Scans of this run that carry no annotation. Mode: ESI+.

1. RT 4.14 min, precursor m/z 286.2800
147.099=100
104.071=11
146.093=8
128.082=7
105.077=4

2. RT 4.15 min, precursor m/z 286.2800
147.104=100
128.121=14
104.053=12
268.143=6
146.108=4
201.070=3
269.208=3
226.104=2

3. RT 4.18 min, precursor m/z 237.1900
86.098=100
87.081=58

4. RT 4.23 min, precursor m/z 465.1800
433.155=100
387.189=64
409.129=57
408.164=9
331.124=4
377.090=3
433.777=3

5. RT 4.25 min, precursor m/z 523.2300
465.167=100
505.249=54
463.172=43
487.181=15
464.511=13
351.284=11
506.093=11
435.239=11
504.465=9
462.468=9

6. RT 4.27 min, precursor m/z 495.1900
439.133=100
369.205=14

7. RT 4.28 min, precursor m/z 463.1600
407.103=100
463.166=32
351.040=18
275.009=11

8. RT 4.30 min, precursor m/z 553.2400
495.191=100
553.246=25
439.125=20
369.184=8
293.240=4
476.539=4
109.853=4
309.270=4
262.872=4
138.824=4

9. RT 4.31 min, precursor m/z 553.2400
495.129=100
535.244=9
493.122=8
534.539=4
508.986=4
423.212=3
465.292=2
544.763=2

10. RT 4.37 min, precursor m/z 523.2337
465.191=100
463.226=36
505.238=10
403.251=3
467.225=3
337.311=2
451.500=2
363.137=2
479.198=2
487.524=2

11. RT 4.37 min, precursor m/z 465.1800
433.154=100
331.131=100
387.194=60
377.092=42
409.115=23
465.180=19
369.183=16
321.029=7
447.171=6
117.010=5

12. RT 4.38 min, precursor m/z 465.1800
433.113=100
387.145=61
409.071=43
408.128=19
331.104=4
407.127=4
377.087=3

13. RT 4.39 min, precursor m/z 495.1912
439.112=100
369.163=14
495.188=12
439.828=3

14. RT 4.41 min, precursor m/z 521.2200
503.191=100
461.220=78
504.334=54
463.424=34
401.239=19
465.357=17
485.334=17
486.151=13
443.662=12
444.442=12

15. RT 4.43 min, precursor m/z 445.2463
427.138=100
445.242=65
429.189=54
428.203=44
385.039=25
387.100=24
409.023=15
401.065=15
369.054=13
386.089=13

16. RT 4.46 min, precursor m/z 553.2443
495.191=100
439.128=54
369.184=16
313.122=9
371.905=8
465.102=7
293.244=7
307.273=6
107.924=6
111.975=6

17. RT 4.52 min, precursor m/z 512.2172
495.247=100
494.507=19
467.335=10
476.249=8
453.295=7
506.400=5
469.660=4
452.332=4
477.133=3
466.296=3

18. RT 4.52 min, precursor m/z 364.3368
206.112=100
304.316=65
164.123=63
224.145=59
205.106=50
207.118=23
303.310=23
163.117=20
192.118=8
192.096=7

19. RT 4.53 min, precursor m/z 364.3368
332.296=100
224.124=97
331.324=49
304.281=23
346.313=19
345.319=18
303.330=12
206.098=9
223.268=7
205.098=6

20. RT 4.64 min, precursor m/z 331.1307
275.062=100
175.032=75
231.037=50
313.174=22
83.076=12
227.009=10
180.977=9
101.022=4
285.180=4
289.105=3

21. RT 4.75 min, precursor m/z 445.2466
427.216=100
429.072=72
428.314=43
385.255=38
387.062=26
409.194=22
389.223=13
413.294=12
341.028=12
313.121=10

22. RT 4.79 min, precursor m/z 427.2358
409.199=100
315.256=70
185.133=46
367.172=41
269.253=34
410.286=34
297.249=28
203.107=20
391.186=20
294.988=19

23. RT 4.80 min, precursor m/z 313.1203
256.988=100
83.048=61
174.982=29
295.133=17
138.156=13
227.133=7
231.059=4
267.185=4
153.115=3
271.199=3

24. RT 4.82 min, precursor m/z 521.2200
503.163=100
469.357=69
463.209=51
504.284=43
303.218=41
461.202=40
515.326=28
444.303=28
473.494=26
465.187=25

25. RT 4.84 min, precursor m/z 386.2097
369.178=100
368.225=29
351.214=8
326.138=8
314.324=5
327.137=5
350.288=4
343.272=4
323.300=3
377.760=3

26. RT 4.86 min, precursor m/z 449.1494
393.087=100
337.024=56
449.150=42
260.993=33
147.117=5
354.191=3

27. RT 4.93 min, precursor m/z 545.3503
96.081=100
97.084=21
472.074=9
357.147=5
123.042=4
485.093=3
426.967=3
227.995=3
430.780=3
142.138=3

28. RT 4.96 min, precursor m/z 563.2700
546.119=100
521.123=21
488.162=13

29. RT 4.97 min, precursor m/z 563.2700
546.086=100
507.178=72
545.269=38
505.236=19
503.239=14
544.379=9
451.199=8
547.195=7
487.193=7
489.186=6

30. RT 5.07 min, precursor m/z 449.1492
393.087=100
337.024=56
449.150=37
260.993=28
147.117=4

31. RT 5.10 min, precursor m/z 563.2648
507.117=100
563.266=23
545.301=19
503.255=10
546.242=7
527.358=6
505.367=6
465.267=6
475.100=5
504.461=5

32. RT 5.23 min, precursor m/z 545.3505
527.092=100
305.244=85
528.285=81
487.228=76
357.184=53
519.695=51
536.745=45
419.245=44
413.945=41
485.175=40

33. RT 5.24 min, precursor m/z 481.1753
425.113=100
481.176=31
195.042=27
245.094=26
181.026=19
369.050=12
189.031=10
369.183=8
313.120=6
165.031=5

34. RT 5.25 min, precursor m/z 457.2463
213.008=100
156.139=94
457.249=14
157.142=10
401.034=9
250.986=8
123.041=6
325.164=6
177.033=4
98.096=4

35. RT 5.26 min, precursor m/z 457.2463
457.248=100
156.139=69
439.422=68
213.007=51
413.346=36
251.015=27
438.752=26
401.125=26
397.296=24
440.356=21

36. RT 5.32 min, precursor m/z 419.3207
209.099=100
401.294=28
400.302=18
191.090=15
192.104=14
208.252=14
373.297=11
372.311=8
163.106=6
162.090=3

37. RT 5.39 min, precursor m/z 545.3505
527.301=100
502.977=25
485.167=25
411.239=24
528.151=20
461.033=18
245.108=15
486.748=14
489.184=14
305.239=13

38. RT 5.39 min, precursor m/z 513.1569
213.008=100
457.095=68
401.032=13
513.158=10
245.094=6
177.031=4
189.031=4

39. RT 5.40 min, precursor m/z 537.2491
369.183=100
477.180=24
447.172=12
181.026=7
281.050=6
479.190=6
282.051=4
447.880=3
104.046=3
427.009=3

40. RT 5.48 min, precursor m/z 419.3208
209.114=100
401.289=25
400.328=18
191.078=14
192.073=13
208.225=12
373.294=11
372.286=7
163.139=5
162.089=3

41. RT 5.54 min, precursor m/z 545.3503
545.345=100
485.334=85
528.321=83
536.900=79
501.085=75
452.948=71
527.232=67
426.936=55
313.152=48
301.197=47

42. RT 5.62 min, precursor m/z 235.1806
86.113=100
217.179=11
207.234=4
175.145=2

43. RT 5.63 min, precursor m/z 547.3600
529.267=100
530.418=86
538.167=76
487.309=62
538.930=25
475.340=14
489.210=12
503.172=11
488.290=11
431.234=8

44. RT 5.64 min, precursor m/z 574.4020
557.329=100
556.239=71
539.290=64
497.422=43
432.290=29
548.458=21
566.015=21
487.339=19
516.362=16
502.546=15

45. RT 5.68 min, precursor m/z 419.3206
209.095=100
401.298=25
400.344=17
191.094=14
192.093=12
208.139=11
373.319=10
372.313=6
163.126=5
162.101=3

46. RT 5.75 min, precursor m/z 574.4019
556.367=100
557.442=48
488.379=21
565.793=12
529.383=12
548.598=11
539.438=10
487.360=10
497.195=9
514.379=8

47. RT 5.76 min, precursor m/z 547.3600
538.183=100
538.846=32
530.356=13
487.245=13
475.067=11
529.295=11
475.788=4
488.321=2

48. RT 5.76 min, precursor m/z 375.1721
319.110=100
375.173=60
263.047=48

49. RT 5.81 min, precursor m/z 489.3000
433.237=100
432.361=53
377.159=10
376.178=9
431.443=7
433.973=3

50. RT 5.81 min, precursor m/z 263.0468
245.187=100
217.236=13
203.209=10
123.113=10
205.221=8
175.177=6
151.185=6
187.238=5
135.177=4
149.149=4

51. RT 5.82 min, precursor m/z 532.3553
375.173=100
431.235=84
487.298=31
277.217=25
165.091=15
233.190=13
121.065=9
403.233=9
177.113=8
209.118=7

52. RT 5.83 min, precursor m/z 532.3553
515.355=100
487.266=77
431.208=18
514.750=6
403.275=3
515.988=2

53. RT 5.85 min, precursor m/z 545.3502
545.357=100
426.988=40
337.331=31
355.188=26
457.294=24
271.192=19
345.403=19
244.110=18
489.202=15
335.336=12

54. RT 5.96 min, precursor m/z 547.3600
530.508=100
529.528=97
538.243=88
487.282=49
488.372=36
538.990=28
475.272=17
511.363=10
489.349=9
531.400=9

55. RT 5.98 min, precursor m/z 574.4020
574.399=100
481.142=64
539.322=41
497.347=41
487.334=35
511.435=33
488.283=26
556.271=25
420.150=23
521.193=23

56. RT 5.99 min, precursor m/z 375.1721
319.110=100
375.173=60
263.047=48

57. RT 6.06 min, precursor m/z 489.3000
377.179=100
376.176=59
133.086=30
360.211=30
278.220=27
165.091=24
433.242=18
277.218=17
121.065=15
375.166=14

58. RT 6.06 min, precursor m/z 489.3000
433.206=100
472.317=49
432.242=35
471.318=30
377.210=10
376.198=7
431.243=4

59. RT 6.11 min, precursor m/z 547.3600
530.363=100
529.263=81
487.165=36
538.282=18
479.304=15
491.277=11
489.292=11
538.961=11
515.209=8
485.394=8

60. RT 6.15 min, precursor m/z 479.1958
423.123=100
447.128=98
391.073=16
339.144=11
369.131=11
401.180=8
383.255=6
367.059=4
179.052=4
259.131=4

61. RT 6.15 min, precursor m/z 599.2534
543.191=100
313.121=53
599.254=34
369.183=20
487.129=19
283.110=11
181.026=6
227.047=4
257.058=3
175.016=3

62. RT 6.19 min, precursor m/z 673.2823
561.158=100
617.220=69
505.095=23
387.149=20
331.086=16
673.283=13
198.992=6

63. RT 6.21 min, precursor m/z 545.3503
527.309=100
489.150=87
528.336=84
485.218=62
487.243=40
513.536=32
357.145=31
415.038=30
469.331=29
510.247=28

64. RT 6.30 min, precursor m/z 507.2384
277.022=100
333.084=62
488.948=49
451.024=45
319.803=30
429.319=24
379.319=23
298.260=22
480.467=22
281.732=21

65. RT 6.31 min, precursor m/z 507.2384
489.347=100
447.237=62
449.269=53
414.817=48
451.013=47
400.232=38
461.396=24
498.834=23
490.470=12
377.080=12

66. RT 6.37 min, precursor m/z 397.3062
379.284=100
337.144=59
361.268=31
309.220=25
339.251=23
351.317=21
271.188=20
355.180=13
323.143=13
353.315=13

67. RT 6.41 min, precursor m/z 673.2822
561.158=100
617.220=68
505.095=23
387.150=20
331.087=17
673.283=14
198.993=6

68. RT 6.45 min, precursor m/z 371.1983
215.057=100
159.036=45
164.999=8
315.132=7
83.056=6
211.035=5
101.074=5
353.160=2

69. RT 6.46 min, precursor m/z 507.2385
498.919=100
489.367=22
447.199=14
451.079=13
449.270=13
277.139=6
369.343=5
419.358=5
448.134=4
461.452=4

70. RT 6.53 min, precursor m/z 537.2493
479.187=100
519.220=65
528.195=42
520.218=23
477.249=22
529.054=17
493.100=10
504.081=9
407.157=8
437.187=7

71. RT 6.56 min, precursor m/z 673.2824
561.158=100
617.220=69
505.095=23
387.150=20
331.086=17
673.283=13
198.993=6

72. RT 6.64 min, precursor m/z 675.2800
563.156=100
619.219=71
507.093=22
389.147=17
333.084=15
675.282=14
562.161=13
618.224=8
200.989=5
506.099=3

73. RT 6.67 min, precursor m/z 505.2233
275.024=100
331.087=67
449.033=34
239.047=14
175.015=6
293.034=4
349.100=3
141.070=3

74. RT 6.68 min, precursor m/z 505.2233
449.021=100
488.334=75
487.338=59
275.019=31
331.168=30
450.060=14
445.159=8
276.147=5
446.989=4
443.421=3

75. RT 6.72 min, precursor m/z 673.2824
561.158=100
617.221=70
505.095=23
387.150=21
331.087=17
673.284=13
198.993=6

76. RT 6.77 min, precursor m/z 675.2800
563.156=100
619.218=71
507.092=21
389.147=17
562.161=16
333.084=15
675.282=14
618.224=10
200.989=5
561.159=4

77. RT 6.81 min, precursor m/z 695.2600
695.268=100
639.217=12
640.196=3
489.115=2
497.347=1
498.258=1
677.446=1

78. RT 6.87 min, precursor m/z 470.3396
470.339=100
232.111=9
170.065=6
453.513=4
329.172=3
186.105=2
153.038=1
152.032=1
133.087=1
152.054=1

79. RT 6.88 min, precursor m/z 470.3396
453.405=100
370.748=44
452.419=26
461.940=24
451.441=11
232.088=7
410.328=6
435.320=5
434.370=5
371.408=5

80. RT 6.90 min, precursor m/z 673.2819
561.158=100
617.220=69
505.095=23
387.150=20
331.087=17
673.283=13
198.993=7

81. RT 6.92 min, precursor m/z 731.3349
673.277=100
713.580=14
675.257=10
676.292=7
714.538=6
689.445=4
632.937=4
671.399=4
654.506=3
670.194=3

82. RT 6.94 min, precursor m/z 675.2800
563.156=100
619.218=67
507.092=21
389.146=19
333.084=14
562.161=14
675.282=14
618.224=8
200.989=5
506.099=4

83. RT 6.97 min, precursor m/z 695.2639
639.210=100
640.200=24
489.189=16
677.486=8
686.375=5

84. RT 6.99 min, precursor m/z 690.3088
673.485=100
672.595=38
613.453=36
631.373=33
671.935=21
630.563=17
632.340=15
504.349=10
646.424=10
654.100=9

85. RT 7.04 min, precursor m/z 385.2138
367.274=100
324.994=44
311.109=36
329.072=25
281.082=23
255.178=22
349.198=17
368.233=16
327.157=15
343.047=14

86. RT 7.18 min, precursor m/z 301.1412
283.216=100
241.156=30
273.304=27
240.214=21
255.240=21
213.137=13
259.315=12
231.158=8
284.187=8
265.282=8

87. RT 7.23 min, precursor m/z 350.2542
171.100=100
218.121=91
332.332=6
143.103=6
144.094=6
115.074=4

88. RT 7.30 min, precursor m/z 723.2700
367.063=100
437.142=65
667.213=29
723.276=26
245.094=15
311.001=14
423.126=13
611.150=10
381.079=8
189.031=3

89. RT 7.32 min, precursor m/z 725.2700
369.060=100
439.138=63
669.210=30
725.273=26
245.094=19
367.063=16
368.066=16
312.997=13
425.123=13
613.147=11

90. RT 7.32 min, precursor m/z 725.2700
669.242=100
668.419=25
369.038=24
439.111=19
425.119=9
613.167=6
667.434=4
367.059=3
438.168=3
368.092=3

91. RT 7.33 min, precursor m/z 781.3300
723.275=100
367.063=44
667.212=42
437.141=28
423.125=14
267.164=8
474.781=8
750.501=7
353.275=7
480.229=7

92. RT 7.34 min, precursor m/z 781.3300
723.256=100
721.309=5
763.665=5
764.565=4
725.155=4
696.463=3
763.059=3
699.325=3
723.949=2
651.402=2

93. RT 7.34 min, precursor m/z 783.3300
725.276=100
669.209=40
439.138=33
369.058=32
546.536=17
202.035=16
195.048=15
311.822=15
283.276=15
434.295=15

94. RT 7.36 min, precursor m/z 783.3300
725.294=100
723.359=12
765.439=11
698.203=7
739.510=4
701.404=3
727.303=3
653.353=3
747.171=3
595.391=3

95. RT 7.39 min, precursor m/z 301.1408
283.191=100
240.269=25
273.269=19
245.268=16
259.168=14
243.131=11
231.191=9
284.132=9
227.171=7
163.149=7

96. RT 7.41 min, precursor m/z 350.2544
171.108=100
218.129=93
144.175=6
143.059=6
332.254=4
115.131=4
333.247=2
189.207=2

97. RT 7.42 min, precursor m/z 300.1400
282.298=100
283.151=84
240.224=21
255.159=15
267.908=13
245.248=13
244.293=12
272.199=9
258.984=9
170.164=9

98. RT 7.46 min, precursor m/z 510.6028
192.096=100
210.129=76
163.117=51
191.090=41
193.102=37
164.123=33
162.111=9
133.084=6
134.091=5
209.123=3

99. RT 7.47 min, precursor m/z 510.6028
210.106=100
492.561=62
192.092=37
191.098=17
193.068=14
163.097=13
211.076=7
162.111=4
164.118=4
150.144=2

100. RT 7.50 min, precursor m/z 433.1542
377.042=100
335.141=53
279.090=32
320.985=30
244.957=11
215.119=11
223.009=10
271.208=8
159.062=3
227.040=2

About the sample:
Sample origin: Homo sapiens
Acquired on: LTQ Velos ETD
Study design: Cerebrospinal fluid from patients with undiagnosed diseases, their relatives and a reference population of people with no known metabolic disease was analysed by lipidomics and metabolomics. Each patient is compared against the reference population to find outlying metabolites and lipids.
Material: cerebrospinal fluid
Method: LC-MS/MS lipidomics, positive mode
Clinical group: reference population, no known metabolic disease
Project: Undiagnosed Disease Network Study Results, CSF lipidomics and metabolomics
